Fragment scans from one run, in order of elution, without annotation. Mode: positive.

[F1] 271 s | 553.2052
89.055 (1), 124.075 (1), 133.083 (2), 149.058 (3), 177.116 (1), 193.086 (1), 232.134 (1), 233.075 (1), 254.146 (1), 261.109 (1), 333.092 (4), 334.102 (1), 431.169 (2), 550.326 (1), 551.320 (11), 551.567 (3), 551.659 (7), 553.205 (100)

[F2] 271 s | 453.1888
133.084 (1), 157.068 (1), 163.072 (1), 165.087 (2), 217.156 (2), 222.005 (1), 230.043 (1), 273.182 (1), 285.091 (2), 348.193 (2), 356.734 (2), 435.303 (1), 450.294 (1), 451.178 (1), 451.272 (3), 451.313 (1), 451.403 (1), 453.187 (100)

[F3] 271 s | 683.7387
89.052 (7), 133.081 (9), 166.087 (5), 177.112 (7), 247.205 (5), 254.140 (4), 291.228 (4), 337.104 (14), 338.109 (14), 339.113 (4), 365.136 (18), 366.140 (30), 367.140 (9), 680.469 (7), 681.399 (8), 681.745 (25), 682.070 (11), 683.732 (100)

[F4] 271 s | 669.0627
89.053 (6), 124.078 (2), 133.083 (10), 165.089 (2), 166.087 (3), 177.108 (4), 188.100 (2), 210.127 (3), 257.818 (2), 311.201 (3), 365.131 (2), 407.205 (3), 451.236 (5), 495.266 (3), 666.719 (4), 667.055 (12), 667.407 (15), 669.058 (100)

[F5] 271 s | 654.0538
89.054 (7), 133.083 (14), 144.073 (5), 166.087 (5), 177.112 (10), 188.104 (5), 210.114 (6), 232.126 (3), 311.205 (3), 335.171 (3), 337.105 (22), 338.111 (6), 353.179 (5), 495.256 (3), 651.903 (3), 652.043 (10), 652.381 (12), 654.050 (100)

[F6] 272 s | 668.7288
89.054 (5), 133.083 (10), 166.085 (6), 177.110 (6), 188.097 (5), 221.139 (4), 232.129 (4), 247.208 (4), 265.167 (4), 291.228 (4), 317.858 (4), 365.135 (3), 367.143 (6), 666.412 (7), 666.717 (10), 666.915 (4), 667.069 (21), 668.726 (100)

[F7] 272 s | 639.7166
89.054 (13), 102.064 (4), 133.083 (10), 146.092 (6), 155.096 (4), 163.073 (7), 177.108 (11), 188.101 (7), 232.132 (4), 247.205 (5), 291.229 (4), 451.232 (4), 495.264 (4), 636.441 (6), 637.369 (12), 637.707 (17), 638.049 (15), 639.708 (100)

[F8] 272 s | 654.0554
89.053 (7), 102.063 (6), 117.088 (5), 133.081 (15), 147.077 (4), 166.088 (7), 177.109 (11), 188.103 (6), 210.116 (6), 221.134 (7), 254.143 (3), 265.169 (4), 291.228 (4), 311.201 (4), 495.259 (4), 652.041 (13), 652.386 (15), 654.050 (100)

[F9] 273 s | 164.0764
105.029 (100), 106.033 (11), 164.077 (33)

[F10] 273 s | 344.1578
105.029 (14), 163.073 (100), 164.077 (11)

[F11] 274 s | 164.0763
105.029 (100), 106.033 (12), 164.077 (39)

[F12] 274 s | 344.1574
105.029 (15), 163.073 (100), 164.076 (11)

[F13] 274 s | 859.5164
87.039 (1), 89.055 (2), 133.083 (5), 177.110 (5), 188.103 (1), 221.135 (2), 232.129 (1), 243.153 (1), 247.202 (1), 291.232 (3), 335.260 (1), 826.510 (2), 827.014 (2), 849.023 (1), 856.503 (3), 857.030 (16), 857.534 (18), 859.513 (100)

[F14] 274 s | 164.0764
105.029 (100), 106.033 (9), 164.076 (39)

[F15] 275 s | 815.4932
87.039 (2), 89.055 (4), 131.067 (2), 133.083 (8), 166.089 (1), 175.095 (2), 177.110 (5), 199.124 (2), 221.137 (3), 247.204 (2), 265.163 (2), 291.232 (3), 451.226 (1), 782.482 (2), 812.477 (5), 813.005 (13), 813.507 (13), 815.486 (100)

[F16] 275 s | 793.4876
87.039 (16), 89.055 (36), 131.067 (12), 133.083 (78), 146.092 (14), 165.088 (12), 175.094 (15), 177.111 (59), 199.123 (22), 221.138 (32), 243.150 (23), 247.205 (28), 265.163 (21), 287.179 (12), 291.231 (33), 790.462 (45), 790.993 (100), 791.494 (99)

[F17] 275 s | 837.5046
89.054 (4), 124.078 (1), 131.067 (1), 133.082 (8), 166.088 (2), 177.110 (7), 188.099 (1), 221.138 (3), 243.151 (2), 247.207 (2), 265.165 (3), 291.233 (5), 804.495 (3), 804.993 (2), 834.491 (6), 835.019 (18), 835.521 (13), 837.498 (100)

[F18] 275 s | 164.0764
105.029 (100), 106.033 (10), 164.076 (39)

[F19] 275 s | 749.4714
87.038 (16), 89.054 (47), 121.061 (15), 131.068 (14), 133.083 (100), 155.097 (25), 165.088 (13), 175.095 (16), 177.112 (77), 199.125 (32), 221.137 (54), 243.152 (31), 247.206 (21), 265.165 (25), 291.232 (40), 746.440 (35), 746.965 (86), 747.467 (63)

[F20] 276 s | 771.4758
87.038 (16), 89.055 (47), 124.078 (12), 131.067 (11), 133.083 (74), 155.097 (15), 175.096 (12), 177.111 (60), 199.125 (21), 221.138 (39), 243.152 (23), 247.205 (36), 265.164 (18), 291.231 (45), 309.191 (12), 768.453 (45), 768.977 (100), 769.479 (74)

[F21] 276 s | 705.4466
133.083 (5), 177.110 (5), 221.138 (4), 365.136 (100), 366.140 (20), 702.938 (4), 703.443 (3)

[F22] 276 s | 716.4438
89.055 (65), 133.083 (100), 144.075 (29), 166.088 (56), 177.110 (70), 188.100 (43), 210.115 (41), 221.137 (33), 232.129 (37), 247.204 (38), 254.141 (38), 276.156 (34), 291.231 (58), 311.202 (29), 333.215 (29), 407.203 (31), 713.408 (39), 716.442 (53)

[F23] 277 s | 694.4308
85.096 (30), 89.055 (87), 133.083 (100), 144.074 (39), 166.088 (55), 177.111 (66), 188.102 (57), 210.116 (39), 232.130 (43), 254.143 (43), 276.155 (30), 291.232 (65), 311.203 (38), 333.216 (36), 355.228 (35), 407.206 (36), 691.396 (34), 694.432 (49)

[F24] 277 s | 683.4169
89.054 (5), 121.061 (1), 133.082 (9), 155.096 (2), 165.088 (2), 177.110 (7), 199.124 (3), 221.138 (4), 243.151 (3), 247.204 (2), 265.165 (2), 291.230 (4), 672.418 (1), 672.915 (1), 680.400 (4), 680.926 (9), 681.429 (7), 683.408 (100)

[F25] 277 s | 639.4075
87.039 (17), 89.055 (63), 121.062 (16), 131.068 (12), 133.083 (100), 155.097 (21), 165.089 (24), 175.095 (17), 177.110 (80), 199.124 (31), 221.138 (51), 243.151 (34), 247.206 (23), 265.164 (24), 291.231 (43), 636.372 (44), 636.901 (45), 637.405 (36)

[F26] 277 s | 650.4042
89.054 (68), 133.083 (100), 144.074 (42), 166.088 (54), 177.110 (53), 188.101 (62), 210.115 (61), 232.130 (45), 247.205 (41), 254.142 (39), 291.232 (58), 311.203 (46), 333.216 (39), 407.202 (34), 451.232 (42), 495.254 (29), 647.367 (43), 650.403 (36)

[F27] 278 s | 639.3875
87.040 (1), 89.055 (4), 121.062 (1), 133.083 (7), 155.096 (2), 165.089 (2), 177.110 (7), 199.124 (3), 221.137 (5), 243.152 (3), 247.205 (2), 265.165 (2), 291.230 (3), 628.388 (2), 636.373 (5), 636.902 (8), 637.403 (6), 639.383 (100)

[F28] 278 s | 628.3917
89.054 (64), 133.083 (100), 144.074 (37), 166.088 (42), 177.110 (56), 188.102 (46), 210.115 (36), 232.127 (35), 247.206 (31), 254.143 (35), 276.154 (24), 291.231 (49), 311.205 (25), 333.213 (27), 451.229 (27), 625.357 (47), 625.856 (29), 628.392 (31)

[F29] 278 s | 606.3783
89.055 (59), 133.083 (100), 144.074 (34), 166.089 (47), 177.110 (43), 188.102 (45), 210.117 (62), 232.130 (37), 247.204 (35), 254.143 (39), 291.232 (42), 311.201 (33), 333.218 (26), 407.205 (27), 451.229 (32), 495.256 (26), 603.343 (29), 606.380 (35)

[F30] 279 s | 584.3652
85.096 (29), 89.054 (76), 133.082 (100), 144.075 (27), 166.088 (54), 177.110 (53), 188.102 (59), 210.117 (60), 232.129 (41), 247.205 (43), 254.141 (29), 291.232 (47), 407.206 (26), 451.228 (45), 495.256 (29), 521.293 (25), 581.330 (49), 584.362 (26)

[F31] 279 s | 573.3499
85.096 (2), 89.055 (5), 121.061 (2), 124.077 (2), 133.083 (8), 155.096 (3), 165.089 (2), 177.111 (7), 199.124 (3), 221.138 (3), 243.150 (1), 247.204 (2), 291.232 (3), 562.352 (1), 570.333 (3), 570.842 (4), 571.339 (3), 573.343 (100)

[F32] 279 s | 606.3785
89.055 (67), 133.083 (100), 144.075 (46), 166.089 (61), 177.111 (42), 188.103 (44), 210.115 (38), 232.129 (37), 247.204 (37), 254.142 (41), 276.156 (27), 291.229 (60), 311.203 (46), 407.205 (39), 451.230 (36), 495.252 (32), 543.312 (29), 603.344 (42)

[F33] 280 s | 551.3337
85.096 (2), 89.055 (7), 121.061 (2), 124.078 (2), 133.083 (9), 155.097 (4), 165.089 (3), 177.110 (8), 199.125 (4), 221.137 (4), 243.151 (2), 247.205 (2), 291.232 (2), 540.338 (2), 548.323 (4), 548.831 (3), 549.349 (3), 551.330 (100)

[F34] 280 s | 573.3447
89.055 (5), 121.061 (2), 124.078 (2), 133.083 (6), 155.098 (2), 165.088 (2), 166.089 (1), 177.110 (5), 199.125 (2), 221.137 (4), 247.205 (2), 291.232 (3), 562.854 (1), 570.336 (4), 570.667 (2), 570.844 (3), 571.362 (4), 573.343 (100)

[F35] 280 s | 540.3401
85.097 (26), 89.055 (66), 121.061 (23), 133.083 (100), 144.074 (29), 166.088 (51), 177.110 (43), 188.100 (39), 210.115 (25), 232.130 (21), 247.205 (29), 254.145 (31), 291.232 (28), 407.205 (24), 451.229 (25), 477.275 (24), 495.259 (26), 540.338 (17)

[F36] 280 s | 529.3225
85.096 (3), 89.055 (4), 121.062 (4), 133.083 (11), 146.092 (2), 155.095 (2), 165.089 (3), 177.110 (7), 199.125 (2), 209.117 (2), 221.138 (3), 243.154 (2), 247.204 (3), 291.232 (2), 526.309 (5), 526.811 (2), 527.319 (2), 529.317 (100)

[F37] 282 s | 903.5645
89.055 (1), 899.614 (2), 900.608 (1), 901.553 (1), 903.563 (100)

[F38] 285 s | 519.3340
517.372 (100), 519.332 (54)

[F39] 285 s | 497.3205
85.095 (2), 89.055 (8), 99.111 (2), 102.060 (1), 127.146 (1), 133.083 (11), 155.096 (3), 166.087 (1), 177.110 (6), 199.123 (2), 221.137 (2), 327.197 (3), 486.826 (1), 494.311 (4), 494.812 (3), 495.300 (3), 495.392 (2), 497.319 (100)

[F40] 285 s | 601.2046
89.054 (3), 113.126 (1), 133.084 (3), 144.074 (1), 177.109 (3), 233.077 (4), 234.077 (1), 243.148 (1), 365.142 (1), 381.093 (7), 382.101 (2), 479.170 (3), 480.155 (1), 583.439 (1), 597.393 (2), 598.388 (3), 599.358 (2), 601.205 (100)

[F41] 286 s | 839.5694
177.112 (1), 835.621 (2), 836.622 (1), 837.548 (5), 839.570 (100)

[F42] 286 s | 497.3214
85.095 (3), 89.055 (7), 99.112 (1), 113.128 (1), 133.083 (9), 155.098 (1), 166.089 (1), 177.110 (4), 199.125 (1), 221.138 (2), 254.141 (1), 327.202 (2), 486.333 (2), 494.312 (4), 494.815 (3), 495.329 (1), 495.390 (2), 497.319 (100)

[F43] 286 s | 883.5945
133.081 (1), 879.649 (1), 880.639 (1), 881.578 (2), 883.596 (100)

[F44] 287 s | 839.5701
835.621 (2), 836.615 (1), 837.558 (2), 839.569 (100)

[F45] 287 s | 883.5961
879.641 (2), 880.645 (1), 881.587 (1), 883.596 (100)

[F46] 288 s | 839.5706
835.617 (2), 836.617 (1), 837.553 (1), 837.628 (1), 839.570 (100)

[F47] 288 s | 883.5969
879.643 (2), 880.649 (1), 881.578 (1), 881.632 (1), 883.595 (100)

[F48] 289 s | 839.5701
835.619 (1), 836.624 (1), 837.554 (1), 839.570 (100)

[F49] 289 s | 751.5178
751.517 (100)

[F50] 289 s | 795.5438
791.590 (1), 795.543 (100)

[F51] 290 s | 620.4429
540.004 (2), 617.423 (2), 620.443 (100)

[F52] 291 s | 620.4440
540.007 (2), 620.443 (100)

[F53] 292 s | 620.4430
540.008 (2), 620.443 (100)

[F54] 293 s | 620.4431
540.003 (2), 620.443 (100)

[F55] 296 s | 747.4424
389.170 (3), 445.233 (100), 446.237 (27), 447.238 (4)

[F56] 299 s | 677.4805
177.109 (1), 181.159 (1), 184.070 (1), 245.139 (1), 337.112 (1), 365.135 (2), 496.767 (1), 619.443 (1), 642.419 (1), 657.510 (1), 674.542 (1), 675.460 (2), 677.480 (100)

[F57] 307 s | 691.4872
184.068 (3), 227.126 (4), 235.131 (3), 261.110 (5), 337.108 (3), 349.319 (2), 355.281 (2), 355.991 (3), 391.257 (3), 451.209 (3), 451.272 (12), 452.277 (2), 687.501 (3), 688.432 (5), 688.488 (2), 689.496 (9), 689.753 (3), 691.487 (100)

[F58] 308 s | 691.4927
133.085 (2), 150.056 (1), 261.106 (2), 275.177 (1), 291.233 (2), 350.293 (1), 353.275 (1), 355.284 (3), 365.139 (2), 451.272 (6), 452.269 (2), 559.396 (1), 647.708 (1), 675.432 (2), 688.460 (2), 689.384 (2), 689.449 (5), 691.494 (100)

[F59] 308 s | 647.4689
80.049 (1), 215.977 (1), 221.139 (1), 231.942 (1), 254.146 (1), 265.151 (1), 305.174 (1), 337.103 (17), 338.104 (2), 361.206 (1), 473.356 (1), 566.293 (1), 644.726 (1), 645.041 (1), 645.306 (1), 645.412 (4), 645.702 (2), 647.464 (100)

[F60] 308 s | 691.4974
146.092 (1), 154.082 (2), 177.100 (2), 177.122 (2), 210.107 (2), 275.205 (2), 277.185 (1), 428.270 (1), 447.247 (2), 451.273 (2), 510.408 (2), 688.275 (2), 688.418 (4), 688.920 (2), 689.442 (6), 689.717 (2), 689.947 (2), 691.496 (100)

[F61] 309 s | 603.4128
245.119 (22), 261.109 (33), 269.114 (19), 273.212 (21), 277.213 (27), 279.125 (20), 306.142 (25), 365.136 (100), 366.230 (20), 455.237 (22), 583.428 (28), 595.901 (21), 600.378 (33), 600.422 (27), 601.249 (23), 601.303 (30), 601.369 (67), 601.431 (89)

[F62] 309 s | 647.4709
115.085 (1), 149.049 (1), 251.239 (1), 277.192 (1), 287.142 (1), 332.191 (1), 332.220 (1), 337.102 (11), 338.114 (2), 354.183 (1), 389.094 (1), 539.297 (1), 643.879 (1), 644.437 (3), 645.345 (2), 645.420 (4), 645.522 (2), 647.470 (100)

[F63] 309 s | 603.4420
116.077 (1), 133.086 (1), 232.132 (1), 261.103 (3), 365.142 (4), 366.139 (3), 390.206 (1), 428.227 (1), 429.373 (1), 458.388 (1), 558.399 (1), 600.368 (3), 600.426 (1), 601.200 (1), 601.366 (3), 601.421 (5), 601.880 (1), 603.441 (100)

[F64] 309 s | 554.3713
97.098 (2), 111.110 (2), 133.083 (5), 177.107 (4), 183.108 (2), 221.133 (2), 239.119 (2), 327.196 (3), 328.207 (2), 537.429 (2), 551.332 (4), 551.634 (8), 551.833 (5), 551.878 (3), 551.993 (3), 552.338 (3), 552.375 (4), 554.372 (100)

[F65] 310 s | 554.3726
95.082 (1), 186.121 (2), 203.178 (1), 206.149 (1), 223.096 (1), 235.218 (1), 293.155 (1), 371.245 (1), 388.374 (1), 409.346 (1), 484.787 (1), 537.430 (5), 542.726 (1), 551.328 (4), 551.393 (2), 551.636 (9), 552.643 (1), 554.373 (100)

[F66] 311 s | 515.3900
87.049 (1), 89.057 (1), 129.071 (1), 134.089 (1), 149.058 (2), 183.101 (1), 211.094 (1), 236.240 (1), 312.251 (1), 316.126 (1), 353.193 (1), 442.171 (1), 458.530 (1), 496.398 (1), 497.358 (1), 498.379 (1), 513.358 (11), 515.389 (100)

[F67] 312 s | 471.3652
125.092 (1), 142.937 (1), 177.100 (1), 195.125 (1), 204.152 (1), 287.071 (2), 306.192 (1), 354.247 (1), 389.167 (2), 391.315 (1), 423.354 (2), 451.346 (1), 453.366 (2), 455.324 (2), 469.198 (1), 469.281 (1), 469.347 (6), 471.365 (100)

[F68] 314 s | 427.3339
89.053 (3), 111.112 (2), 133.089 (2), 151.094 (9), 151.127 (2), 163.153 (2), 173.094 (2), 197.136 (2), 253.198 (2), 273.218 (3), 347.319 (10), 381.312 (7), 393.347 (4), 409.342 (3), 411.354 (4), 425.327 (2), 425.358 (2), 427.335 (100)

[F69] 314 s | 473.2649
259.040 (3), 333.110 (3), 344.141 (4), 389.172 (5), 411.319 (7), 412.335 (3), 417.206 (5), 437.343 (3), 455.356 (4), 470.367 (4), 471.239 (7), 471.333 (86), 471.363 (100), 473.265 (70)

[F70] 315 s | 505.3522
85.095 (4), 149.090 (2), 151.108 (2), 165.171 (4), 190.137 (2), 261.101 (2), 275.182 (3), 279.257 (4), 288.243 (2), 329.157 (2), 345.293 (2), 461.331 (2), 501.378 (4), 502.322 (4), 502.381 (33), 503.342 (12), 503.381 (15), 505.351 (100)

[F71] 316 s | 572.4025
81.025 (15), 115.072 (10), 117.086 (31), 133.082 (15), 175.126 (9), 176.138 (8), 186.121 (52), 215.142 (14), 233.169 (17), 283.263 (17), 337.109 (16), 365.144 (12), 447.291 (14), 505.339 (10), 569.357 (100), 569.864 (98), 570.361 (47), 570.865 (11)

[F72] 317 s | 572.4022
81.026 (8), 117.088 (32), 157.099 (10), 157.119 (7), 175.133 (9), 186.124 (31), 193.146 (7), 215.143 (22), 233.174 (21), 244.169 (7), 389.247 (9), 569.359 (100), 569.862 (71), 570.367 (19), 570.409 (9), 570.455 (6), 570.863 (10), 572.394 (7)

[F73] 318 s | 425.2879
159.113 (1), 180.986 (1), 381.327 (1), 393.319 (1), 409.296 (1), 409.348 (1), 425.287 (100)

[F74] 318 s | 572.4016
81.026 (70), 117.088 (85), 157.099 (72), 175.130 (79), 186.124 (100), 215.145 (42), 233.173 (40), 244.169 (56), 313.191 (25), 331.209 (28), 337.101 (27), 389.250 (27), 447.293 (27), 563.379 (36), 569.361 (85), 569.402 (81), 569.856 (58), 570.408 (41)

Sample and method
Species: Homo sapiens
Mass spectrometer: maXis
Material: skin
Clinical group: healthy
Study: DrugMetabolism
